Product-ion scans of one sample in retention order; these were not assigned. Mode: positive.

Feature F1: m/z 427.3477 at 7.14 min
pk 247.2469 999
pk 335.7066 921
pk 226.9583 901
pk 425.2590 901
pk 151.0944 843
pk 301.6989 843
pk 317.2201 843
pk 420.2790 823
pk 309.2726 803
pk 381.1094 803
pk 425.1591 764
pk 165.9474 744
pk 285.1608 744
pk 425.2863 725

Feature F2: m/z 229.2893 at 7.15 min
pk 156.0450 999
pk 211.9929 999
pk 80.9193 908
pk 123.1192 885
pk 175.1233 818
pk 187.1201 795
pk 227.1592 704
pk 193.1223 681

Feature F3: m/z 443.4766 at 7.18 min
pk 312.2936 999
pk 145.0230 735
pk 341.0057 701
pk 311.2947 677
pk 441.7813 643
pk 349.2741 620
pk 416.7255 528
pk 326.3133 517
pk 241.8488 505
pk 337.3050 505
pk 116.8713 494
pk 221.1895 482
pk 403.7700 448
pk 436.4821 436

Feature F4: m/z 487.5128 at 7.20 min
pk 485.1137 999
pk 441.0999 257
pk 463.3019 251
pk 164.0281 246
pk 408.2721 240
pk 450.3577 240
pk 208.9190 234
pk 326.8994 228
pk 480.0757 228
pk 127.0711 223
pk 299.8114 223
pk 483.3376 223
pk 296.1982 217
pk 485.2905 217

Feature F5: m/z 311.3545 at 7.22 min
pk 90.0567 999
pk 175.0312 858
pk 226.8983 796
pk 127.1115 671
pk 271.2637 671
pk 135.0143 624
pk 286.9207 578
pk 244.9684 562
pk 230.8655 546
pk 300.8458 515
pk 309.1331 515
pk 272.8816 453
pk 208.8299 328
pk 308.7060 250

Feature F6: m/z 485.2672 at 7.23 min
pk 483.3290 999
pk 407.7216 916
pk 483.5390 899
pk 192.9924 882
pk 425.3067 766
pk 265.1414 733
pk 250.1681 699
pk 225.1097 683
pk 459.1274 683
pk 482.8130 683
pk 311.7126 666
pk 327.2017 666
pk 467.3492 666
pk 483.2765 666

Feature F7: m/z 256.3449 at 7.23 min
pk 149.0981 999
pk 237.2330 999
pk 83.0304 912
pk 165.8142 847
pk 221.1185 803
pk 200.0796 717
pk 182.0895 673
pk 124.9094 543

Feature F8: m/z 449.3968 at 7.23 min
pk 369.2965 999
pk 370.3047 219
pk 263.9052 145
pk 347.2618 125
pk 242.8958 122
pk 224.9724 117
pk 447.2430 114
pk 447.2726 114
pk 369.2593 111
pk 281.0999 108
pk 368.8083 105
pk 371.3030 97
pk 412.1124 97
pk 381.2997 94

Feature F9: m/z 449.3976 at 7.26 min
pk 369.2991 999
pk 370.3025 270
pk 221.1393 232
pk 371.3115 210
pk 248.1989 201
pk 314.9986 197
pk 363.1827 180
pk 359.9217 176
pk 404.1821 167
pk 413.2078 163
pk 447.3567 163
pk 429.2632 159
pk 403.0549 154
pk 406.9949 150

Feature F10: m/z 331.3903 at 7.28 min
pk 313.2768 999
pk 239.2353 817
pk 226.9072 426
pk 289.1559 408
pk 292.8860 348
pk 113.1333 313
pk 271.1488 313
pk 272.0472 278
pk 238.8844 269
pk 314.2784 261
pk 221.2220 252

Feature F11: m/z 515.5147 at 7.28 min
pk 309.1674 999
pk 510.3294 939
pk 490.3010 835
pk 482.8190 820
pk 484.2653 790
pk 307.9582 775
pk 324.9453 775
pk 254.1455 731
pk 188.1011 716
pk 513.3076 701
pk 444.4029 671
pk 482.3145 671
pk 513.8168 671
pk 315.0161 656

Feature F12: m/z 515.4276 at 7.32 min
pk 482.3006 999
pk 319.8940 585
pk 504.5705 551
pk 479.8143 491
pk 142.9413 465
pk 411.3171 422
pk 482.8043 413
pk 133.0886 370
pk 319.2715 353
pk 235.9324 327
pk 511.8410 327
pk 372.8619 319
pk 482.3125 301
pk 513.1201 301

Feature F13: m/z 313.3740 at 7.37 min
pk 313.3731 999
pk 125.1362 510
pk 152.9709 500
pk 118.9278 456
pk 126.0995 434
pk 311.1891 434
pk 135.0443 413
pk 146.0695 348
pk 153.0423 337
pk 257.2537 261
pk 181.1241 109

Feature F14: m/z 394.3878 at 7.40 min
pk 353.2964 999
pk 177.1064 849
pk 179.1963 832
pk 350.2761 832
pk 383.2878 782
pk 285.1542 716
pk 325.2649 716
pk 354.2747 666
pk 360.1143 666
pk 255.0696 632
pk 353.2691 616
pk 361.3046 616
pk 314.1060 549
pk 369.7184 549

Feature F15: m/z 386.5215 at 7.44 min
pk 368.3869 999
pk 338.3740 752
pk 369.3914 561
pk 188.9344 390
pk 352.2852 356
pk 338.3292 328
pk 125.0696 321
pk 231.9915 308
pk 305.9820 280
pk 131.9595 267
pk 214.0460 260
pk 249.9102 239
pk 293.7142 226
pk 351.3895 226

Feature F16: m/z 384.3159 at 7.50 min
pk 271.9751 999
pk 368.3803 999
pk 215.8573 901
pk 384.3203 901
pk 272.0704 843
pk 314.9984 843
pk 319.1612 843
pk 338.3838 843
pk 256.8647 823
pk 327.7993 823
pk 382.3103 784
pk 355.3049 764
pk 183.0895 744
pk 354.9900 744

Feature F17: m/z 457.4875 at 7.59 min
pk 438.3631 999
pk 355.0502 893
pk 439.6680 851
pk 283.2590 808
pk 275.1112 787
pk 226.9523 723
pk 419.2517 723
pk 385.3470 702
pk 304.9561 680
pk 455.3330 680
pk 415.1844 638
pk 399.6508 489
pk 133.0863 404
pk 378.3334 404

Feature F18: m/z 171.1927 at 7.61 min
pk 93.0761 999
pk 99.0443 876
pk 112.9578 428

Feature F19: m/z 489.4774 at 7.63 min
pk 477.0424 999
pk 447.2768 835
pk 478.8301 698
pk 334.1992 657
pk 487.3161 643
pk 487.9109 643
pk 486.4091 630
pk 362.9137 616
pk 431.1698 616
pk 487.3570 616
pk 189.0439 602
pk 393.2690 575
pk 374.9049 547
pk 419.1052 534

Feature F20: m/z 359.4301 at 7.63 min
pk 341.3028 999
pk 267.2670 975
pk 340.9509 377
pk 221.9300 353
pk 285.2799 317
pk 342.3096 299
pk 121.1010 287
pk 177.1090 281
pk 125.1364 263
pk 236.2137 263
pk 175.0076 257
pk 223.2034 257
pk 163.1681 233
pk 268.2599 233

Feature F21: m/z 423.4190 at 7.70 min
pk 309.9836 999
pk 420.7689 967
pk 252.0347 936
pk 421.1853 824
pk 294.2398 713
pk 270.9691 697
pk 337.1228 682
pk 381.2845 666
pk 317.1920 650
pk 199.9785 634
pk 287.1266 618
pk 380.8767 618
pk 352.8944 602
pk 396.4518 571

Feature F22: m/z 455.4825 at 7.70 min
pk 371.1700 999
pk 388.3488 918
pk 143.0723 897
pk 449.2274 897
pk 452.7851 877
pk 423.2908 816
pk 453.2763 775
pk 453.2043 755
pk 374.6663 734
pk 389.9226 714
pk 408.2003 714
pk 424.2779 714
pk 453.4288 673
pk 411.3942 632

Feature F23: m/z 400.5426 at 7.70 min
pk 382.4025 999
pk 282.8208 483
pk 335.8600 408
pk 210.2124 383
pk 298.8995 383
pk 381.9881 383
pk 91.8823 358
pk 283.2746 308
pk 336.1810 308
pk 352.3920 291
pk 383.4094 275
pk 364.3936 266
pk 172.0357 258
pk 198.1903 258

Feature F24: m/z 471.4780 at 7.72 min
pk 270.9764 999
pk 279.1254 500
pk 468.0464 500
pk 194.9432 473
pk 336.9326 464
pk 268.8475 428
pk 405.3069 419
pk 468.3736 392
pk 255.0569 384
pk 119.8453 374
pk 135.0028 357
pk 255.1458 348
pk 226.9467 339
pk 427.0936 339

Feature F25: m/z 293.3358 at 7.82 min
pk 160.1334 999
pk 273.2205 247
pk 291.1219 211
pk 161.1439 203
pk 274.2278 199
pk 158.9616 155
pk 124.1170 143
pk 291.1493 143
pk 291.1966 115
pk 185.0116 52

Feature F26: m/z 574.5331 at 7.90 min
pk 540.3545 999
pk 540.8544 709
pk 541.2813 290
pk 453.3692 281
pk 218.9200 271
pk 571.7396 266
pk 528.6450 256
pk 518.3571 251
pk 406.9588 246
pk 439.2510 241
pk 571.3211 241
pk 572.6823 241
pk 215.0602 231
pk 539.6439 231

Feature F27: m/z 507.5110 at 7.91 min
pk 496.8645 999
pk 364.2037 934
pk 378.8022 868
pk 395.2128 852
pk 504.3207 852
pk 226.9465 819
pk 378.2990 819
pk 460.7365 819
pk 505.3390 819
pk 323.8528 802
pk 466.1891 786
pk 505.8768 769
pk 468.3572 737
pk 254.1364 704

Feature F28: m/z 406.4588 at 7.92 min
pk 135.0029 999
pk 290.1790 674
pk 270.9823 590
pk 360.3146 578
pk 195.1212 566
pk 159.1222 530
pk 121.1208 517
pk 251.0439 493
pk 387.3026 482
pk 151.0994 433
pk 281.1903 409
pk 386.9621 409
pk 276.8698 385
pk 324.8275 385

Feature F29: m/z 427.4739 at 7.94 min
pk 184.8926 999
pk 401.3394 886
pk 420.2899 886
pk 231.0925 830
pk 357.1380 792
pk 362.9177 792
pk 316.7957 735
pk 367.2552 678
pk 425.2970 641
pk 311.2986 584
pk 226.9495 566
pk 358.2405 528
pk 425.3359 245

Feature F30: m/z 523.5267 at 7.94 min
pk 520.3401 999
pk 499.6580 952
pk 332.9457 872
pk 408.9121 745
pk 115.0973 730
pk 271.2017 666
pk 184.8884 650
pk 270.3112 618
pk 385.2029 618
pk 451.9430 618
pk 521.3423 618
pk 122.8634 555
pk 315.3415 555
pk 360.7453 492

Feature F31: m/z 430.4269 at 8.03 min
pk 362.9326 999
pk 390.2876 900
pk 387.7839 760
pk 389.2899 746
pk 428.1548 704
pk 388.2675 675
pk 162.0365 662
pk 227.9592 662
pk 311.2946 662
pk 428.3449 662
pk 387.2787 633
pk 427.3077 633
pk 394.7616 619
pk 391.2709 605

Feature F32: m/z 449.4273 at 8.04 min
pk 381.2945 999
pk 382.3018 359
pk 404.2899 174
pk 245.8816 168
pk 187.1473 158
pk 446.8600 154
pk 225.0201 134
pk 423.1061 134
pk 425.9305 134
pk 403.2865 127
pk 267.1992 124
pk 320.8554 124
pk 383.2057 124
pk 317.2195 117

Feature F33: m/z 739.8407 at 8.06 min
pk 381.2958 999
pk 382.2982 312
pk 684.4197 150
pk 736.4784 146
pk 114.9585 137
pk 199.1239 134
pk 568.8699 121
pk 280.1502 118
pk 216.8964 114
pk 726.8599 112
pk 558.9576 107
pk 132.9877 102
pk 714.7612 102
pk 177.0481 96

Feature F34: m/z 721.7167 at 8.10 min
pk 719.5367 999
pk 697.4059 624
pk 683.5153 614
pk 136.9146 593
pk 277.1747 583
pk 656.0666 551
pk 270.9759 541
pk 427.3533 510
pk 226.9437 468
pk 329.2353 437
pk 653.3837 437
pk 719.3868 396
pk 348.2197 385
pk 719.4756 385

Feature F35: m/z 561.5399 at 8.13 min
pk 559.1364 999
pk 559.8941 858
pk 424.8926 807
pk 559.8488 743
pk 311.2949 717
pk 533.3857 704
pk 312.2926 640
pk 559.4012 615
pk 175.9512 576
pk 558.1771 551
pk 479.3048 538
pk 427.3857 525
pk 555.6323 512
pk 551.3680 500

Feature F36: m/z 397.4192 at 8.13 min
pk 293.2371 999
pk 300.7114 795
pk 382.3963 795
pk 226.1947 703
pk 257.0595 666
pk 288.0442 666
pk 330.0337 610
pk 395.2759 555
pk 329.2529 536
pk 385.7730 536
pk 256.2021 462
pk 303.7275 462
pk 310.2076 462
pk 379.4296 389

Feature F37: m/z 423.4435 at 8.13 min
pk 243.1409 999
pk 203.1845 816
pk 408.4775 816
pk 339.1385 782
pk 385.2417 782
pk 421.3280 766
pk 218.9612 749
pk 421.2953 749
pk 156.9810 616
pk 318.8808 549
pk 357.1792 549
pk 207.1657 533
pk 333.0908 533
pk 305.0917 500

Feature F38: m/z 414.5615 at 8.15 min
pk 397.4146 999
pk 396.4189 666
pk 145.1405 513
pk 226.1706 485
pk 328.0083 428
pk 267.2350 409
pk 313.9577 409
pk 259.9030 399
pk 154.8965 390
pk 287.7469 352
pk 378.4107 352
pk 379.4099 342
pk 412.3398 342
pk 353.2828 333

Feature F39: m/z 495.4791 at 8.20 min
pk 453.3270 999
pk 362.9272 804
pk 238.9248 609
pk 226.9507 574
pk 318.8313 517
pk 340.2058 517
pk 439.1347 517
pk 493.3479 517
pk 371.8796 505
pk 297.3126 471
pk 267.7952 459
pk 455.7112 448
pk 130.1625 402
pk 446.9954 402

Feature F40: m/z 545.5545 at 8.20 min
pk 296.9079 999
pk 272.0445 901
pk 509.8361 862
pk 543.1489 862
pk 500.3567 842
pk 189.1124 822
pk 245.0995 803
pk 473.8065 803
pk 271.9887 783
pk 135.0007 725
pk 461.3220 725
pk 253.1447 705
pk 381.3041 705
pk 490.3007 705

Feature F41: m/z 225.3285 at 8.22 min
pk 126.9616 999
pk 96.9353 959
pk 141.9609 959
pk 182.9609 919
pk 203.1367 919
pk 184.9821 859
pk 142.0392 819
pk 160.9825 799
pk 116.9660 779
pk 200.9675 759
pk 137.9596 739
pk 197.1150 679
pk 138.0344 100

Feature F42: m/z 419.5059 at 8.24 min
pk 195.1227 999
pk 177.1066 860
pk 417.1530 604
pk 161.1188 534
pk 218.9156 511
pk 417.3237 453
pk 226.9497 418
pk 340.8926 395
pk 172.9635 372
pk 202.9750 372
pk 196.1259 314
pk 375.9193 256
pk 416.4462 256
pk 199.9843 221

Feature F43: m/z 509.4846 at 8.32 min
pk 507.3468 999
pk 507.8219 761
pk 353.3326 690
pk 213.1597 631
pk 225.2238 619
pk 145.1026 607
pk 213.9622 595
pk 464.2547 547
pk 489.2536 535
pk 504.3933 535
pk 460.8699 500
pk 214.9645 452
pk 226.9500 452
pk 444.8828 452

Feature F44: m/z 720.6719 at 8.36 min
pk 686.4471 999
pk 687.4579 708
pk 686.9527 668
pk 717.4907 178
pk 687.9557 176
pk 716.9470 113
pk 711.9198 105
pk 271.7761 96
pk 270.9745 89
pk 719.0244 87
pk 301.2125 82
pk 687.0118 79
pk 686.1764 75
pk 692.4133 72

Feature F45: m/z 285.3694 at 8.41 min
pk 255.1942 999
pk 215.1949 899
pk 164.9524 879
pk 167.1470 879
pk 173.1469 859
pk 117.0911 819
pk 249.3041 799
pk 89.0591 759
pk 222.9127 659
pk 265.2458 639
pk 236.9273 619
pk 135.1165 599

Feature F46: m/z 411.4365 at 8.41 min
pk 227.1987 999
pk 159.1150 931
pk 329.2536 931
pk 345.2303 908
pk 119.0194 886
pk 385.9028 886
pk 409.3027 863
pk 223.2366 840
pk 396.4129 840
pk 341.2419 727
pk 287.0327 636
pk 308.9796 636
pk 323.2236 636
pk 370.0369 636

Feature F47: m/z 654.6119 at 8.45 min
pk 620.4120 999
pk 620.9140 894
pk 621.4079 569
pk 226.9527 250
pk 651.8590 207
pk 643.3782 189
pk 146.8548 182
pk 598.3923 173
pk 651.4120 170
pk 652.5754 170
pk 631.3669 164
pk 620.4955 155
pk 270.9825 152
pk 599.4129 152

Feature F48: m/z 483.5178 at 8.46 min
pk 481.3482 999
pk 176.0306 951
pk 481.2574 951
pk 444.2740 903
pk 415.2940 886
pk 361.0140 838
pk 279.9009 822
pk 437.2234 677
pk 399.2898 661
pk 132.9833 645
pk 260.9792 629
pk 270.3082 612
pk 480.5422 612
pk 481.5514 612

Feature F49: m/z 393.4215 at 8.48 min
pk 350.7826 999
pk 377.4023 999
pk 236.1714 895
pk 226.9468 874
pk 391.1971 833
pk 355.0735 791
pk 391.2916 749
pk 353.3024 729
pk 249.9862 708
pk 190.9255 687
pk 270.9760 687
pk 353.2762 687
pk 306.2646 583
pk 391.1027 541

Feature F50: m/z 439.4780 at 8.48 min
pk 437.2328 999
pk 383.8379 488
pk 217.1049 400
pk 435.2206 355
pk 283.9667 326
pk 387.1348 326
pk 184.8847 296
pk 419.2364 274
pk 346.7848 266
pk 373.2202 229
pk 437.4815 215
pk 368.7748 192
pk 234.8889 81

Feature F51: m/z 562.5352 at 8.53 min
pk 532.3578 999
pk 532.8628 373
pk 533.3630 273
pk 532.2345 176
pk 559.3767 170
pk 532.7349 165
pk 560.3289 162
pk 519.3738 159
pk 156.9867 147
pk 252.8635 147
pk 540.3344 138
pk 560.3927 135
pk 292.9211 123
pk 355.9478 118

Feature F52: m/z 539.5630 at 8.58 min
pk 265.7516 999
pk 537.2678 981
pk 472.8075 946
pk 531.6608 911
pk 216.1358 894
pk 537.7660 753
pk 536.1564 719
pk 141.0002 701
pk 270.9743 701
pk 497.1406 701
pk 393.3314 684
pk 488.3325 684
pk 226.9470 666
pk 499.0233 631

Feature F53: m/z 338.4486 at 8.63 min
pk 135.0194 999
pk 212.2109 979
pk 167.1805 959
pk 135.1119 939
pk 304.3111 939
pk 270.9730 899
pk 178.2127 859
pk 237.2613 839
pk 305.3185 819
pk 321.3105 799
pk 203.0546 739
pk 114.0901 639
pk 184.8903 639
pk 276.2031 280

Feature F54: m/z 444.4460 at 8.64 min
pk 442.3221 999
pk 275.1151 977
pk 437.2443 934
pk 351.7036 912
pk 294.9368 891
pk 311.0112 891
pk 334.9022 869
pk 403.2115 869
pk 441.7615 869
pk 340.0447 847
pk 164.1535 825
pk 408.7557 717
pk 441.3268 717
pk 253.2843 673

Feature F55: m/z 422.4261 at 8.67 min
pk 385.3205 999
pk 351.2149 980
pk 420.2705 921
pk 353.2699 882
pk 258.8814 823
pk 419.3020 823
pk 218.9204 803
pk 269.1907 764
pk 226.9528 744
pk 355.1672 744
pk 180.8276 725
pk 184.8874 705
pk 255.2703 705
pk 166.0811 666

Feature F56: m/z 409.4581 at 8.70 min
pk 270.9767 999
pk 369.2679 822
pk 339.9090 774
pk 320.8635 725
pk 407.2373 661
pk 407.1926 612
pk 134.9985 580
pk 342.2092 580
pk 404.7472 516
pk 320.0051 435
pk 349.1896 322
pk 91.8767 177
pk 255.1035 81

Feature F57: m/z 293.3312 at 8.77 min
pk 160.1335 999
pk 158.9648 355
pk 226.9517 278
pk 195.1826 263
pk 158.9142 247
pk 142.1222 227
pk 161.1366 221
pk 197.1053 216
pk 247.1255 206
pk 273.2274 180

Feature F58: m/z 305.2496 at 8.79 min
pk 170.9573 999
pk 90.9845 636
pk 303.1044 617
pk 280.0542 581
pk 266.1537 218
pk 303.2809 218
pk 100.0868 109

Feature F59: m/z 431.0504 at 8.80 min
pk 226.9505 999
pk 429.3186 461
pk 428.4446 414
pk 429.4537 323
pk 292.9618 252
pk 428.3701 233
pk 184.8901 228
pk 272.1367 219
pk 158.9665 209
pk 428.3412 209
pk 429.2435 209
pk 388.8474 195
pk 410.4510 195
pk 226.9798 185

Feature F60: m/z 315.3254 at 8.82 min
pk 111.0504 999
pk 203.9144 999
pk 252.1709 817
pk 227.9550 781
pk 234.1851 727
pk 277.7515 618
pk 295.0769 599
pk 157.0462 582
pk 268.1504 491
pk 284.2081 436
pk 96.1045 363
pk 287.0663 345
pk 313.2045 309
pk 313.3524 218

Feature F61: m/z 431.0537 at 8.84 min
pk 429.3711 999
pk 226.9524 930
pk 429.3198 284
pk 362.9260 278
pk 175.1055 255
pk 231.0930 208
pk 429.2355 172
pk 163.1152 149
pk 107.0861 142
pk 137.1360 139
pk 364.9985 139
pk 199.1497 136
pk 313.3033 132
pk 345.3376 132

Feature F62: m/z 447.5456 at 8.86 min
pk 255.2696 999
pk 197.2260 762
pk 313.3073 585
pk 256.2726 520
pk 314.3093 449
pk 381.2908 349
pk 242.9255 331
pk 243.9462 296
pk 214.2153 290
pk 101.9023 284
pk 380.3531 272
pk 226.9504 266
pk 379.9225 236
pk 117.0889 225

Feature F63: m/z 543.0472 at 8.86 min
pk 406.9554 999
pk 135.0020 799
pk 541.3795 563
pk 202.9920 518
pk 456.8420 500
pk 270.9806 490
pk 294.8820 490
pk 405.9185 463
pk 541.4258 436
pk 495.8411 418
pk 405.8646 409
pk 336.0135 382
pk 540.3477 382
pk 341.2013 372

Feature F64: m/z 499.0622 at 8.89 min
pk 226.9503 999
pk 362.9275 334
pk 430.9890 225
pk 104.8577 215
pk 430.9079 215
pk 496.2801 204
pk 497.3264 179
pk 395.8386 176
pk 351.0734 169
pk 362.9599 162
pk 463.2647 155
pk 494.9734 155
pk 496.8149 155
pk 227.9550 148

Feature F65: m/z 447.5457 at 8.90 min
pk 313.3059 999
pk 255.2659 823
pk 197.2271 744
pk 135.0055 673
pk 127.1467 385
pk 213.2216 366
pk 208.0320 340
pk 175.1529 320
pk 226.9532 320
pk 178.8986 307
pk 101.0966 294
pk 125.1323 274
pk 445.3151 255
pk 311.3027 248

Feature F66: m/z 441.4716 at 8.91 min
pk 135.0065 999
pk 270.9776 960
pk 326.8897 862
pk 384.1968 842
pk 371.1477 764
pk 405.8209 764
pk 439.3448 725
pk 439.2332 647
pk 173.0789 588
pk 381.2931 549
pk 439.5274 529
pk 306.9058 451
pk 437.5151 353
pk 432.8706 333

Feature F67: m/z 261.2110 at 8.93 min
pk 259.1135 999
pk 217.1372 542
pk 259.0822 521
pk 112.0043 425
pk 187.0634 404
pk 97.0764 361
pk 259.1536 266
pk 185.9033 223

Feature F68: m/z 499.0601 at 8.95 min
pk 226.9526 999
pk 430.9156 501
pk 362.9269 498
pk 497.3219 426
pk 158.9664 366
pk 497.2576 326
pk 120.9983 302
pk 336.2287 235
pk 363.9290 219
pk 228.9503 191
pk 392.9304 191
pk 401.8981 183
pk 428.0076 183
pk 161.0204 175

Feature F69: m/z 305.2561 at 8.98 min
pk 303.1062 999
pk 238.9005 548
pk 212.1238 512
pk 140.9931 451
pk 177.2285 414
pk 303.1736 402
pk 229.1371 378
pk 297.8243 366
pk 303.0419 268

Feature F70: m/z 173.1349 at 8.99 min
pk 159.1024 999
pk 149.0353 912
pk 145.0666 868
pk 148.9770 782
pk 158.9669 651
pk 131.0631 326

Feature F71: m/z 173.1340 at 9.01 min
pk 125.1344 999
pk 158.1227 882
pk 171.0068 823
pk 154.1302 764
pk 158.9719 764
pk 139.9861 372

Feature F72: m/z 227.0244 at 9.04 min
pk 158.9644 999
pk 143.9559 356
pk 207.1059 350
pk 90.9788 325
pk 173.1363 319
pk 197.1191 306
pk 198.1456 300
pk 156.0628 281
pk 184.9841 269
pk 140.9930 262
pk 116.9511 256
pk 100.9625 250
pk 147.0936 250
pk 225.1094 250

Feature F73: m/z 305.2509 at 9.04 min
pk 303.0996 999
pk 107.9628 734
pk 79.8901 676
pk 286.0289 617
pk 182.8128 500

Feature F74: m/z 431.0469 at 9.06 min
pk 226.9524 999
pk 429.3177 460
pk 429.2479 366
pk 428.2962 238
pk 158.9644 185
pk 429.2149 173
pk 320.8749 166
pk 429.4540 166
pk 113.9817 147
pk 350.8424 140
pk 243.1167 136
pk 228.9565 132
pk 322.9912 132
pk 407.3051 124

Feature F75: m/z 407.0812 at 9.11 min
pk 405.1663 999
pk 135.0019 529
pk 270.9808 453
pk 405.2505 411
pk 265.9657 403
pk 405.3401 395
pk 188.9541 378
pk 269.9652 378
pk 404.2513 378
pk 360.3608 319
pk 226.9470 311
pk 337.0286 311
pk 359.8850 277
pk 256.9645 252

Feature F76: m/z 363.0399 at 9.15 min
pk 226.9505 999
pk 294.9421 199
pk 158.9643 189
pk 361.1487 173
pk 129.0549 142
pk 190.0549 115
pk 226.9227 110
pk 361.1131 110
pk 182.8450 105
pk 293.8647 100
pk 173.0787 94
pk 228.9683 94
pk 296.9972 94
pk 197.1750 92

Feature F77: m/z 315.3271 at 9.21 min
pk 304.7836 999
pk 209.1759 806
pk 190.9038 774
pk 186.7972 709
pk 311.2153 709
pk 313.2159 677
pk 263.1053 628
pk 313.3600 613
pk 243.0491 596
pk 313.3248 596
pk 193.1784 580
pk 277.2151 564
pk 234.7491 484
pk 123.0733 467

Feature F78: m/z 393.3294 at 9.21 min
pk 256.9679 999
pk 292.8941 899
pk 362.6914 899
pk 245.0535 879
pk 149.0234 759
pk 391.1978 719
pk 281.2646 680
pk 321.2061 619
pk 365.3486 380

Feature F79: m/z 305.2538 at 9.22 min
pk 303.1367 999
pk 123.9735 390
pk 303.1053 315
pk 237.1026 300
pk 220.9394 263
pk 256.9077 210

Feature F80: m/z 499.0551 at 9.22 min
pk 226.9505 999
pk 497.3799 444
pk 362.9284 158
pk 463.2961 145
pk 227.9593 143
pk 497.2381 143
pk 119.8373 119
pk 496.8092 119
pk 496.2655 114
pk 415.1861 112
pk 294.9341 106
pk 90.9772 99
pk 497.3016 96
pk 398.7150 93

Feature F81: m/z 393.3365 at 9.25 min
pk 226.9521 999
pk 232.1139 727
pk 149.8943 697
pk 390.3329 636
pk 370.7385 605
pk 391.0684 545
pk 240.9165 515
pk 325.1624 500
pk 391.3438 469
pk 346.7892 394

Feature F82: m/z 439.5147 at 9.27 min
pk 437.2386 999
pk 371.1560 369
pk 243.9437 267
pk 412.7649 261
pk 312.3713 255
pk 321.2741 250
pk 134.8717 233
pk 281.2914 227
pk 258.0760 216
pk 218.9209 210
pk 437.0831 204
pk 405.2005 199
pk 376.1441 142
pk 317.0196 131

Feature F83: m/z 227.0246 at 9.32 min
pk 158.9642 999
pk 166.1454 478
pk 156.0730 444
pk 117.9799 393
pk 167.1522 393
pk 197.1111 393
pk 184.0985 384
pk 158.0928 376
pk 200.9960 367
pk 120.0854 359
pk 184.9877 341
pk 225.1162 341
pk 212.1385 324
pk 143.9546 282

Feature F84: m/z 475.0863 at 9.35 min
pk 473.3383 999
pk 200.9507 596
pk 270.9751 512
pk 226.0397 504
pk 441.7618 479
pk 336.9318 453
pk 342.6990 445
pk 135.0030 403
pk 129.0935 395
pk 473.1969 395
pk 452.8283 369
pk 269.7036 361
pk 266.9627 353
pk 226.9559 344

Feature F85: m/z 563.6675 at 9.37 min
pk 362.9276 999
pk 294.9442 479
pk 226.9531 457
pk 255.2660 271
pk 430.9130 256
pk 135.0019 238
pk 115.0763 234
pk 155.1870 179
pk 194.1558 176
pk 361.0753 176
pk 158.9722 168
pk 313.6700 165
pk 107.9010 161
pk 197.2326 161

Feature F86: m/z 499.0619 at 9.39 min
pk 226.9528 999
pk 362.9232 309
pk 497.3250 230
pk 252.8783 169
pk 421.2563 166
pk 129.9927 163
pk 295.0297 163
pk 385.1730 154
pk 420.9582 154
pk 465.7484 151
pk 227.9582 140
pk 86.0602 137
pk 111.0045 137
pk 261.0859 134

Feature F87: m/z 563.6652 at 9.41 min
pk 362.9287 999
pk 226.9526 969
pk 430.9119 602
pk 313.3070 402
pk 314.3055 391
pk 197.2242 316
pk 561.3628 316
pk 233.1796 306
pk 200.8070 296
pk 251.1813 291
pk 495.0978 286
pk 113.1362 241
pk 294.9447 241
pk 477.1872 236

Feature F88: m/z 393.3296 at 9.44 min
pk 393.3334 999
pk 184.9417 786
pk 83.0452 599
pk 226.9471 573
pk 230.8300 466
pk 388.1068 466
pk 158.9671 453
pk 191.0137 399
pk 239.1776 346
pk 389.6840 253

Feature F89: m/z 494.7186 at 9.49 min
pk 226.9530 999
pk 242.2895 304
pk 270.3154 282
pk 294.9525 271
pk 270.9887 244
pk 252.8797 217
pk 271.3206 217
pk 492.3971 212
pk 228.9569 201
pk 292.9726 195
pk 184.8862 184
pk 298.3586 184
pk 491.2410 168
pk 483.1825 163

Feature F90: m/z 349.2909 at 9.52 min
pk 161.0739 999
pk 160.1409 777
pk 218.1752 777
pk 335.1471 758
pk 305.2043 684
pk 347.1857 666
pk 194.9886 648
pk 226.9534 648
pk 347.1560 611
pk 282.0763 536
pk 347.1227 518
pk 347.0930 407
pk 319.0315 203
pk 319.0599 203

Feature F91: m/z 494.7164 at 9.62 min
pk 226.9527 999
pk 270.3168 411
pk 198.0173 392
pk 226.9826 349
pk 461.2854 319
pk 298.3432 282
pk 362.9265 270
pk 391.1744 270
pk 270.9807 264
pk 492.3088 264
pk 294.9340 257
pk 226.8874 251
pk 321.8735 251
pk 492.7990 251

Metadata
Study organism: Homo sapiens
MS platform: maXis
Dataset: 3D molecular analysis of skin surface -man -Woman. MS/MS Data
Repository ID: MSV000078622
